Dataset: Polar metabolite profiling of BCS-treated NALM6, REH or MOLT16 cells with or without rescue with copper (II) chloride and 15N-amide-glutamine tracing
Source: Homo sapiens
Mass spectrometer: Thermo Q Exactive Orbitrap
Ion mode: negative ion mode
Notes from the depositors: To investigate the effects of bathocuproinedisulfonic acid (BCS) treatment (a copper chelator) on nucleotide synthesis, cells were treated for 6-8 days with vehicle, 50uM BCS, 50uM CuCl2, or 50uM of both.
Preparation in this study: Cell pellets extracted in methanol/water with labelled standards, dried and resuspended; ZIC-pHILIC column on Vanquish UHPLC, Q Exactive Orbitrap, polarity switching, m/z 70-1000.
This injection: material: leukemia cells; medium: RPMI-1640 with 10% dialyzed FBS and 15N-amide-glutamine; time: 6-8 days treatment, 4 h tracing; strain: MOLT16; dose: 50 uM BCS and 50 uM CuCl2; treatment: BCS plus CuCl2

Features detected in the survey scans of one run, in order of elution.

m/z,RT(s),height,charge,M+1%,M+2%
143.000,427,1.8e6,-,-,-
384.976,427,5.8e5,-,-,-
254.016,427,3.8e5,-,-,-
577.004,427,1.7e5,-,-,-
132.058,427,1.4e5,-,-,-
143.109,429,4.0e5,-,-,-
141.019,429,1.9e5,-,-,-
159.016,429,1.8e5,-,-,-
337.042,430,6.5e5,1,15,-
527.026,432,1.5e5,-,-,-
201.027,432,6.8e5,-,-,-
335.044,432,2.9e5,-,-,-
555.021,433,2.3e6,-,-,-
382.966,433,1.9e6,1,15,10
323.063,433,1.4e6,1,13,-
116.073,433,1.4e6,-,-,-
366.997,433,1.0e6,-,-,-
122.087,433,1.0e6,-,-,-
247.028,433,9.7e5,1,8,-
362.043,433,7.6e5,-,-,-
728.993,433,5.7e5,1,34,61
134.051,433,5.4e5,-,-,-
291.054,433,3.7e5,-,-,-
189.005,433,2.8e5,-,-,-
386.974,433,2.6e5,-,-,-
153.993,433,2.4e5,-,-,-
782.947,433,2.0e5,-,-,-
365.175,433,2.0e5,-,-,-
258.063,433,1.5e5,-,-,-
368.982,433,1.4e5,-,-,-
155.011,433,1.4e5,-,-,-
378.989,434,5.1e5,1,17,-
364.973,434,3.2e5,-,-,-
571.016,434,1.9e5,-,-,-
362.055,434,1.6e5,-,-,-
364.810,434,1.4e5,-,-,-
121.001,435,1.8e6,-,-,-
146.048,435,1.3e6,-,-,-
177.042,435,1.1e6,-,-,-
557.019,435,7.7e5,-,-,-
155.048,435,5.3e5,-,-,-
333.047,435,5.2e5,1,22,-
447.060,435,3.1e5,-,-,-
125.037,435,2.5e5,-,-,-
269.079,435,1.9e5,-,-,-
271.058,435,1.9e5,-,-,-
774.960,435,1.7e5,-,-,-
389.054,435,1.7e5,-,-,-
112.014,435,1.5e5,-,-,-
523.133,435,1.5e5,-,-,-
91.250,435,1.4e5,-,-,-
359.003,435,1.4e5,-,-,-
321.002,436,2.3e6,-,-,-
291.009,436,4.2e5,-,-,-
349.053,436,3.2e5,-,-,-
465.101,436,2.6e5,-,-,-
322.997,436,2.0e5,-,-,-
513.047,436,1.6e5,-,-,-
165.998,436,1.1e6,-,-,-
71.014,436,1.1e6,-,-,-
385.090,436,1.0e6,-,-,-
249.062,436,9.6e5,1,10,-
207.052,436,9.5e5,-,-,-
165.068,436,9.0e5,-,-,-
158.016,436,7.6e5,-,-,-
203.038,436,6.8e5,-,-,-
123.058,436,6.8e5,-,-,-
275.041,436,6.3e5,-,-,-
174.042,436,6.3e5,-,-,-
256.047,436,6.1e5,-,-,-
151.053,436,5.9e5,-,-,-
390.050,436,5.3e5,-,-,-
247.047,436,4.7e5,-,-,-
203.021,436,4.4e5,-,-,-
235.047,436,4.4e5,-,-,-
291.037,436,4.1e5,-,-,-
342.095,436,4.0e5,-,-,-
452.042,436,4.0e5,-,-,-
274.058,436,3.8e5,-,-,-
413.085,436,3.4e5,1,12,-
199.026,436,3.3e5,-,-,-
183.079,436,3.2e5,-,-,-
288.976,436,3.2e5,-,-,-
193.037,436,3.2e5,-,-,-
303.084,436,3.2e5,-,-,-
393.050,436,3.1e5,-,-,-
246.031,436,3.1e5,-,-,-
407.064,436,2.7e5,-,-,-
289.057,436,2.6e5,-,-,-
72.993,436,2.6e5,-,-,-
124.042,436,2.5e5,-,-,-
133.042,436,2.5e5,-,-,-
169.063,436,2.4e5,-,-,-
381.032,436,2.4e5,-,-,-
122.009,436,2.3e5,-,-,-
215.068,436,2.3e5,-,-,-
277.057,436,2.2e5,-,-,-
347.044,436,2.1e5,-,-,-
229.084,436,2.0e5,-,-,-
752.972,436,1.9e5,-,-,-
